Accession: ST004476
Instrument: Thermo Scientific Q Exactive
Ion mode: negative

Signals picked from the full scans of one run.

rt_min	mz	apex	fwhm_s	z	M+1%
2.88	158.061	4.4e6	13	-	-
2.88	451.214	3.4e6	3	1	23
2.88	410.200	1.0e6	4	1	24
2.88	192.066	4.8e6	4	1	12
2.88	101.061	1.1e6	107	1	6
2.89	242.176	1.2e6	3	1	13
2.89	427.169	2.7e6	3	1	23
2.90	365.246	2.3e6	4	1	19
2.90	330.134	1.2e6	3	2	31
2.90	172.040	1.0e6	4	1	11
2.91	530.279	3.3e6	6	1	27
2.91	71.013	1.3e6	20	1	5
2.91	554.346	7.0e6	5	1	27
2.91	582.377	6.1e6	5	1	31
2.91	602.346	4.3e6	5	1	32
2.91	619.289	2.6e6	4	1	32
2.91	578.346	2.0e6	5	1	30
2.91	599.320	1.9e6	5	1	30
2.91	580.362	1.3e6	5	1	32
2.91	422.162	1.2e6	4	1	27
2.91	626.346	1.0e6	5	1	35
2.92	406.167	6.6e6	7	1	29
2.92	480.310	2.7e6	5	1	26
2.92	500.278	1.7e6	5	1	29
2.92	452.278	1.7e6	5	1	24
2.92	556.318	1.5e6	4	1	31
2.92	524.278	1.3e6	5	1	31
2.93	530.302	8.2e6	5	1	26
2.93	558.333	7.1e6	5	1	29
2.93	578.302	5.0e6	4	1	29
2.93	554.302	2.5e6	5	1	26
2.93	602.303	1.2e6	5	1	39
2.95	75.008	2.1e6	20	-	-
2.95	73.029	1.8e6	85	-	-
3.05	195.976	1.6e6	12	-	-
3.06	70.946	1.5e6	16	-	-
3.06	140.976	1.3e6	12	-	-
3.06	142.973	1.3e6	12	-	-
3.06	72.943	1.2e6	15	-	-
3.06	193.979	1.2e6	12	-	-
